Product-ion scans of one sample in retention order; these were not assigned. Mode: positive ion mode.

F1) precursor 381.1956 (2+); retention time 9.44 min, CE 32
381.196:100 89.060:11 133.086:7 613.344:5 233.071:5 569.317:5 525.286:4 359.187:4 166.088:4 188.104:3 177.112:3 144.078:3 196.087:2 277.095:2

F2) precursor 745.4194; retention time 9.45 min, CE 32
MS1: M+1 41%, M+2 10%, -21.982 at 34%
745.419:100 86.096:4 55.957:2

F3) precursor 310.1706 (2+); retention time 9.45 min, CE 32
156.077:100 85.029:56 110.071:39 299.201:33 317.212:27 130.049:12 84.045:12 178.097:10 121.101:8 264.875:8 251.127:8 149.096:7 472.271:6 95.060:6

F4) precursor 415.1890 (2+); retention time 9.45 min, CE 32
392.187:100 392.688:32 415.191:18 233.071:14 277.095:12 507.274:9 370.170:7 391.149:6 394.259:6 74.139:6

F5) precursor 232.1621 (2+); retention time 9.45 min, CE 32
183.911:100 201.047:62 143.070:51 217.953:43 219.029:37 83.085:37 173.048:36 173.114:33 84.081:27 199.945:27 55.055:26 363.229:25 213.960:23 85.028:22

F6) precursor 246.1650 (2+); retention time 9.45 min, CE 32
183.912:100 217.954:50 199.944:36 213.959:33 231.970:24 201.923:23 203.939:16 185.927:14 165.902:8 168.926:8 167.918:6 114.103:6 187.115:4 55.935:4

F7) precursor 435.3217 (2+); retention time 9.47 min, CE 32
426.317:100 112.113:88 426.810:53 84.081:39 403.119:29 417.309:26 129.138:25 417.806:23 99.080:21 371.765:21 760.143:20 745.136:20 256.686:20 172.051:19

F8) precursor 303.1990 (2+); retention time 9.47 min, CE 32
280.196:100 257.196:82 288.927:70 270.918:42 274.853:38 256.843:36 257.692:26 280.701:24 69.070:24 242.924:23 216.874:23 245.049:22 170.157:20 124.535:19

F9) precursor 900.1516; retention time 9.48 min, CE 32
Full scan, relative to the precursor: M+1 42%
86.096:100 110.072:88 70.065:75 84.045:51 621.323:48

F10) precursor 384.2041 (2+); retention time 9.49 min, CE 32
384.204:100 745.433:6 490.709:4 72.740:3 189.073:3

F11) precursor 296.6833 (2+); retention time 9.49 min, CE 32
299.062:100 281.051:21 283.029:21 265.017:8 281.911:7 195.877:5 259.144:4 201.866:3 279.173:3 213.886:3 251.866:3

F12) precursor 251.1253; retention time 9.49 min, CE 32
251.129:100 206.980:74 188.970:54 236.991:50 218.980:37 98.984:13 161.012:12 192.964:10 173.012:10 223.016:9 204.965:8 84.960:8 191.024:8 241.022:7

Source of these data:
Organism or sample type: Homo sapiens
Acquired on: Thermo Q Exactive HF-X Orbitrap
Preparation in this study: Seminal plasma (50 µL) extracted with methanol containing tryptophan-d5, dried, reconstituted in water-methanol; reversed-phase UPLC HSS T3 C18, Q Exactive HF-X Orbitrap.
Birth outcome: Not-live birth
Clinical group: low semen quality
Material: seminal plasma
This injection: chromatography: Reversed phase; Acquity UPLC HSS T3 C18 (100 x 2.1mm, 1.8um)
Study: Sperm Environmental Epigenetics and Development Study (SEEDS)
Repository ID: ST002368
